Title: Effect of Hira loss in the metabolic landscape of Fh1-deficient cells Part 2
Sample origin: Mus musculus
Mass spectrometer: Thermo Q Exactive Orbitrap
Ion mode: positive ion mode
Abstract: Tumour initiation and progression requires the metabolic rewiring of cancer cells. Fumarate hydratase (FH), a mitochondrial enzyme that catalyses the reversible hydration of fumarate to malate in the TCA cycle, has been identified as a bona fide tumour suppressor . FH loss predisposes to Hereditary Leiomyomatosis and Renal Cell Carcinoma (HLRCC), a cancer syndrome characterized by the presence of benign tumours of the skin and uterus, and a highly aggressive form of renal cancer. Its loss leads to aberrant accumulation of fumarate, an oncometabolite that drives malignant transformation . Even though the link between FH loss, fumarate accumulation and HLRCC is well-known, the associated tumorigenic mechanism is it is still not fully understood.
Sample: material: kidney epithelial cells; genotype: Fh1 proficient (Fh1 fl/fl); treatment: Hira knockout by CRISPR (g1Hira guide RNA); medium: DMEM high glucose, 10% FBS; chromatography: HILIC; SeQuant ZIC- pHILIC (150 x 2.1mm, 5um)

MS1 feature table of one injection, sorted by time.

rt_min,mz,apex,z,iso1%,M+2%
8.40,408.177,1.1e5,-,-,-
8.40,242.158,1.0e5,-,-,-
8.42,148.097,7.3e5,-,-,-
8.42,197.090,6.5e5,1,6,-
8.42,151.054,4.2e5,-,-,-
8.42,268.154,1.1e5,-,-,-
8.44,212.078,1.8e5,-,-,-
8.44,386.195,1.6e5,-,-,-
8.44,306.181,9.7e4,-,-,-
8.44,227.139,9.6e4,-,-,-
8.46,274.187,1.7e5,-,-,-
8.46,254.994,1.4e5,-,-,-
8.46,129.102,1.1e5,-,-,-
8.48,163.071,1.4e5,-,-,-
8.50,88.076,6.4e5,-,-,-
8.50,177.112,9.7e4,-,-,-
8.52,101.071,1.5e5,-,-,-
8.54,100.039,1.8e5,-,-,-
8.54,328.153,1.1e5,-,-,-
8.56,158.081,2.2e5,-,-,-
8.56,322.154,1.3e5,-,-,-
8.58,98.984,6.5e5,-,-,-
8.58,204.087,3.8e5,-,-,-
8.60,114.091,1.2e6,-,-,-
8.60,132.065,5.1e5,-,-,-
8.60,99.055,2.1e5,-,-,-
8.60,138.066,1.9e5,-,-,-
8.60,198.185,1.2e5,-,-,-
8.60,247.227,1.1e5,-,-,-
8.60,110.071,1.1e5,-,-,-
8.60,204.123,1.0e5,-,-,-
8.63,299.163,1.1e5,-,-,-
8.67,405.172,1.5e5,-,-,-
8.67,329.159,1.2e5,-,-,-
8.67,128.953,1.0e5,-,-,-
8.67,317.154,9.6e4,-,-,-
8.69,141.113,5.8e5,-,-,-
8.69,332.999,3.4e5,-,-,-
8.69,123.055,2.6e5,-,-,-
8.69,200.172,2.0e5,-,-,-
8.69,246.181,1.0e5,-,-,-
8.71,88.076,7.7e5,-,-,-
8.71,98.984,6.9e5,-,-,-
8.71,114.066,6.8e5,-,-,-
8.71,197.103,5.8e5,-,-,-
8.71,217.107,2.7e5,-,-,-
8.71,344.034,2.6e5,-,-,-
8.71,458.216,2.4e5,-,-,-
8.71,269.110,2.0e5,-,-,-
8.71,89.060,1.3e5,-,-,-
8.71,179.128,1.0e5,-,-,-
8.73,204.098,2.4e5,-,-,-
8.73,316.162,2.0e5,-,-,-
8.73,212.012,1.9e5,-,-,-
8.73,480.198,1.7e5,-,-,-
8.73,275.258,1.1e5,-,-,-
8.75,786.164,2.1e5,1,40,-
8.77,140.011,3.5e5,-,-,-
8.77,100.112,1.7e5,-,-,-
8.80,90.055,5.7e5,-,-,-
8.80,136.062,3.9e5,-,-,-
8.80,172.133,1.4e5,-,-,-
8.80,291.021,1.1e5,-,-,-
8.82,86.060,6.3e5,-,-,-
8.82,98.984,6.3e5,-,-,-
8.82,480.127,2.9e5,-,-,-
8.82,277.199,1.1e5,-,-,-
8.84,212.009,2.4e5,-,-,-
8.84,440.206,1.8e5,-,-,-
8.84,150.112,1.2e5,-,-,-
8.86,269.039,4.0e5,-,-,-
8.86,212.127,3.0e5,-,-,-
8.86,430.071,1.4e5,-,-,-
8.88,656.252,6.1e5,1,29,-
8.88,286.201,9.6e4,-,-,-
8.90,425.214,1.9e5,-,-,-
8.90,107.070,1.6e5,-,-,-
8.90,215.023,1.5e5,-,-,-
8.90,171.105,1.1e5,-,-,-
8.90,297.148,1.1e5,-,-,-
8.92,427.154,2.2e5,-,-,-
8.92,550.708,1.8e5,-,-,-
8.92,432.068,1.5e5,-,-,-
8.92,230.122,1.1e5,-,-,-
8.92,155.107,1.1e5,-,-,-
8.94,180.087,4.5e5,-,-,-
8.94,149.117,2.6e5,-,-,-
8.94,212.131,2.3e5,-,-,-
8.94,506.296,2.3e5,-,-,-
8.94,461.139,2.0e5,-,-,-
8.94,189.100,1.4e5,-,-,-
8.94,187.097,9.6e4,-,-,-
8.96,486.281,1.9e5,-,-,-
8.96,142.123,1.0e5,-,-,-
8.98,344.091,4.7e5,1,16,-
8.98,383.204,1.6e5,-,-,-
8.98,503.123,1.0e5,-,-,-
9.00,120.065,1.2e6,-,-,-
9.00,86.060,7.6e5,-,-,-
9.00,171.076,4.9e5,-,-,-
9.00,474.161,2.8e5,-,-,-
9.00,240.107,1.5e5,-,-,-
9.00,125.107,1.3e5,-,-,-
9.00,617.219,1.2e5,-,-,-
9.00,299.163,1.1e5,-,-,-
9.02,263.073,4.6e5,-,-,-
9.02,346.031,2.2e5,-,-,-
9.02,472.208,1.5e5,-,-,-
9.02,257.124,1.5e5,-,-,-
9.02,224.128,1.4e5,-,-,-
9.02,292.035,1.2e5,-,-,-
9.05,382.200,7.1e5,-,-,-
9.05,136.062,4.1e5,-,-,-
9.05,129.066,2.2e5,-,-,-
9.05,445.666,1.3e5,-,-,-
9.05,212.074,1.3e5,-,-,-
9.05,167.106,1.0e5,-,-,-
9.07,134.081,4.2e5,-,-,-
9.07,111.066,3.9e5,-,-,-
9.07,596.216,2.7e5,1,33,-
9.07,405.200,2.7e5,-,-,-
9.07,196.073,1.6e5,-,-,-
9.07,384.221,1.1e5,-,-,-
9.07,658.249,1.0e5,-,-,-
9.09,74.060,1.0e6,-,-,-
9.09,216.066,8.2e5,-,-,-
9.09,157.170,4.4e5,-,-,-
9.09,297.117,2.7e5,-,-,-
9.09,472.240,1.3e5,-,-,-
9.09,505.143,1.1e5,-,-,-
9.09,340.620,1.1e5,-,-,-
9.09,150.112,1.0e5,-,-,-
9.09,372.232,1.0e5,-,-,-
9.09,226.180,9.9e4,-,-,-
9.09,240.170,9.5e4,-,-,-
9.11,148.097,7.4e5,-,-,-
9.11,385.129,4.4e5,-,-,-
9.11,447.159,3.4e5,-,-,-
9.11,327.141,1.8e5,-,-,-
9.11,209.069,1.5e5,-,-,-
9.13,120.060,2.6e5,-,-,-
9.13,237.076,1.8e5,-,-,-
9.13,164.029,1.4e5,-,-,-
9.13,603.193,9.7e4,-,-,-
9.15,406.132,2.7e5,-,-,-
9.15,565.122,1.3e5,-,-,-
9.15,137.079,1.1e5,-,-,-
9.17,168.077,3.4e5,-,-,-
9.17,394.189,2.3e5,-,-,-
9.17,732.550,1.3e5,-,-,-
9.17,286.139,1.3e5,-,-,-
9.17,293.195,1.1e5,-,-,-
9.19,261.121,9.3e5,-,-,-
9.19,98.984,6.7e5,-,-,-
9.19,298.096,3.6e5,-,-,-
9.19,424.186,3.4e5,-,-,-
9.19,305.251,3.0e5,-,-,-
9.19,212.112,2.6e5,-,-,-
9.19,330.073,1.8e5,-,-,-
9.19,126.091,1.7e5,-,-,-
9.19,80.049,1.4e5,-,-,-
9.19,234.121,1.3e5,-,-,-
9.19,452.116,1.2e5,-,-,-
9.19,314.179,1.2e5,-,-,-
9.21,229.118,8.3e5,-,-,-
9.21,114.066,6.5e5,-,-,-
9.21,288.253,3.6e5,-,-,-
9.21,157.097,2.5e5,-,-,-
9.21,136.112,2.2e5,-,-,-
9.21,354.035,2.1e5,-,-,-
9.21,246.133,1.9e5,-,-,-
9.21,410.183,1.4e5,-,-,-
9.21,354.284,1.3e5,-,-,-
9.21,210.089,1.3e5,-,-,-
9.21,477.309,1.2e5,-,-,-
9.21,391.189,1.1e5,-,-,-
9.21,506.205,1.1e5,-,-,-
9.23,331.153,9.5e5,-,-,-
9.23,358.197,8.9e5,1,17,-
9.23,133.061,7.2e5,-,-,-
9.23,88.076,7.0e5,-,-,-
9.23,84.044,6.3e5,-,-,-
9.23,244.079,4.9e5,-,-,-
9.23,448.063,4.3e5,-,-,-
9.23,522.291,4.0e5,-,-,-
9.23,98.060,3.9e5,-,-,-
9.23,125.071,3.5e5,-,-,-
9.23,191.110,3.4e5,-,-,-
9.23,270.148,3.2e5,-,-,-
9.23,234.108,3.0e5,-,-,-
9.23,97.076,2.9e5,-,-,-
9.23,505.221,2.5e5,-,-,-
9.23,155.043,2.2e5,-,-,-
9.23,142.086,2.1e5,-,-,-
9.23,330.096,1.9e5,-,-,-
9.23,432.233,1.7e5,-,-,-
9.23,380.151,1.7e5,-,-,-
9.23,288.149,1.5e5,-,-,-
9.23,94.065,1.3e5,-,-,-
9.23,198.043,1.3e5,-,-,-
